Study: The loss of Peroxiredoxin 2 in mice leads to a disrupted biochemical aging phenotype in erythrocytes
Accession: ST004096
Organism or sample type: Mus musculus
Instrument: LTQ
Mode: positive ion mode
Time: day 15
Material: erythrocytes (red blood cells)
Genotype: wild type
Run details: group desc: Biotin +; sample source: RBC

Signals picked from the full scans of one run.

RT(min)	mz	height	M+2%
2.63	384.1	3.4e4	-
2.63	316.0	3.3e4	23
2.63	574.8	2.9e4	-
2.63	608.0	2.4e4	-
2.63	423.2	2.3e4	-
2.63	615.2	1.8e4	-
2.63	406.0	1.6e4	-
2.63	255.2	1.5e4	-
2.63	318.9	1.4e4	-
2.63	573.3	1.2e4	-
2.63	613.0	1.1e4	-
2.63	421.2	1.1e4	-
2.63	454.7	1.0e4	-
2.63	617.1	9.8e3	-
2.63	620.9	8.6e3	-
2.63	206.2	4.3e4	-
2.63	417.2	3.3e4	-
2.63	301.9	3.1e4	-
2.63	453.7	1.7e4	-
2.63	425.1	8.4e3	-
2.63	572.5	7.5e3	-
2.64	245.0	4.4e4	-
2.64	183.2	3.6e4	-
2.64	419.1	1.4e4	-
2.64	314.9	1.3e4	-
2.65	410.2	2.0e4	-
2.65	600.8	1.8e4	-
2.65	281.1	7.8e3	-
2.65	191.1	1.8e4	-
2.66	251.1	1.2e4	-
2.66	287.1	1.2e4	-
2.66	140.2	1.1e4	-
2.66	126.2	8.4e3	-
2.67	268.1	2.4e4	-
2.67	323.3	1.3e4	-
2.67	273.1	9.0e3	-
2.68	411.6	4.0e4	6
2.68	121.1	3.8e4	-
2.68	164.0	3.2e4	-
2.68	233.3	1.8e4	-
2.68	295.2	1.2e4	-
2.69	357.3	2.5e4	-
2.69	101.3	1.1e4	-
2.69	267.1	8.5e3	-
2.70	358.1	4.6e4	-
2.70	258.1	2.0e4	-
2.70	805.7	8.6e3	-
2.71	195.1	4.8e4	-
2.71	372.2	1.6e4	-
2.71	288.0	8.0e3	-
2.71	408.5	7.8e3	-
2.71	209.1	3.4e4	-
2.71	410.8	2.7e4	-
2.71	210.0	2.7e4	-
2.71	190.1	1.9e4	-
2.71	219.1	1.6e4	-
2.71	418.4	1.4e4	-
2.72	156.2	2.2e4	-
2.72	158.1	1.6e4	-
2.72	297.1	8.5e3	-
2.73	653.9	1.8e4	-
2.73	385.2	1.1e4	-
2.73	259.8	4.5e4	-
2.73	330.9	2.7e4	-
2.73	305.9	2.0e4	-
2.73	386.0	1.9e4	-
2.73	228.1	1.8e4	-
2.73	333.0	1.7e4	-
2.73	637.0	1.3e4	-
2.73	652.1	1.2e4	-
2.73	350.0	1.2e4	-
2.73	308.1	1.1e4	-
2.74	231.9	3.4e4	-
2.74	286.1	2.5e4	-
2.74	283.1	2.3e4	-
2.74	231.0	1.9e4	-
2.74	497.9	1.6e4	-
2.74	505.1	1.3e4	-
2.74	331.8	1.3e4	-
2.74	236.0	1.2e4	-
2.74	806.6	8.8e3	-
2.74	120.1	8.6e3	-
2.74	378.1	7.4e3	-
2.75	593.0	6.5e4	-
2.75	595.8	5.8e4	-
2.75	222.1	4.4e4	-
2.75	596.7	4.0e4	-
2.75	383.3	2.3e4	-
2.75	333.8	2.3e4	-
2.75	655.9	1.8e4	-
2.75	487.2	1.6e4	-
2.75	853.7	1.5e4	-
2.75	386.8	1.4e4	-
2.75	380.7	1.4e4	-
2.75	442.7	1.3e4	-
2.75	379.8	1.3e4	-
2.75	486.0	1.3e4	-
2.75	589.9	1.3e4	-
2.75	389.4	1.2e4	-
2.75	416.2	1.2e4	-
2.75	854.3	1.1e4	-
2.75	816.8	1.1e4	-
2.75	507.8	1.0e4	-
2.75	415.4	9.6e3	-
2.75	498.8	8.8e3	-
2.75	388.7	8.4e3	-
2.75	437.1	7.5e3	-
2.75	427.8	7.4e3	-
2.75	368.0	1.8e4	-
2.75	260.9	1.1e4	-
2.75	522.9	9.5e3	-
2.75	651.0	9.3e3	-
2.76	312.1	1.2e4	-
2.76	310.1	1.2e4	-
2.76	321.2	7.6e3	-
2.77	309.1	1.0e4	-
2.77	420.2	9.2e3	-
2.77	326.4	9.2e3	-
2.77	311.0	8.1e3	-
2.78	162.1	2.1e4	-
2.78	118.2	1.6e4	-
2.78	328.2	1.0e4	-
2.78	238.1	9.4e3	-
2.78	272.1	1.4e4	-
2.79	430.2	6.5e4	-
2.79	175.0	2.7e4	-
2.79	115.2	1.3e4	-
2.79	408.6	8.1e3	-
2.80	188.1	3.2e4	-
2.80	336.8	7.5e3	-
2.80	409.9	2.0e4	-
2.80	257.1	1.7e4	-
2.81	270.1	2.0e4	-
2.81	252.1	1.9e4	-
2.81	500.1	1.7e4	-
2.81	116.2	1.3e4	-
2.82	121.1	3.0e4	-
2.82	560.1	2.1e4	16
2.82	318.2	1.8e4	-
2.82	233.2	1.5e4	-
2.82	144.2	1.2e4	-
2.82	547.1	9.0e3	-
2.83	148.3	2.6e4	-
2.83	340.2	2.0e4	-
2.83	339.2	1.3e4	-
2.83	341.3	9.2e3	-
2.83	167.0	5.1e4	-
2.83	101.2	1.1e4	-
2.83	409.1	1.0e4	-
2.84	371.1	9.6e3	-
2.84	301.2	8.5e3	-
2.84	805.2	7.9e3	-
2.85	393.2	9.5e3	-
2.85	297.2	8.3e3	-
2.85	113.2	8.1e3	-
2.85	295.4	8.0e3	-
2.86	149.0	5.4e4	-
2.86	402.1	5.3e4	-
2.86	411.6	4.9e4	-
2.86	410.4	1.6e4	-
2.86	285.1	8.7e3	-
2.87	166.1	6.6e4	-
2.87	163.1	2.4e4	-
2.87	259.1	8.1e3	-
2.88	416.2	1.2e4	-
2.88	243.1	9.1e3	-
2.88	186.1	6.8e4	-
2.88	264.1	7.7e3	-
2.89	412.4	1.7e4	-
2.89	274.1	9.8e3	-
2.90	253.1	9.6e3	-
2.90	811.1	8.6e3	11
2.91	132.2	1.3e4	-
2.92	134.2	1.2e4	-
2.92	287.1	9.5e3	-
2.93	364.8	5.9e4	9
2.93	347.2	3.2e4	-
2.93	224.0	2.6e4	-
2.93	348.2	2.0e4	-
2.93	387.3	9.8e3	-
2.93	415.3	1.4e4	-
2.93	237.2	7.7e3	-
2.95	221.0	1.4e4	-
2.95	351.9	1.4e4	-
2.95	413.6	1.3e4	-
2.95	407.2	1.2e4	-
2.95	359.1	1.0e4	-
2.95	476.0	8.7e3	-
2.95	795.8	7.9e3	-
2.95	804.5	7.4e3	-
2.95	266.0	3.0e4	-
2.95	268.0	2.8e4	-
2.95	305.8	2.7e4	-
2.95	374.8	2.3e4	-
2.95	303.9	2.2e4	-
2.95	377.0	2.1e4	-
2.95	485.9	1.9e4	-
2.95	636.9	1.9e4	-
2.95	328.2	1.2e4	-
2.95	429.8	1.1e4	-
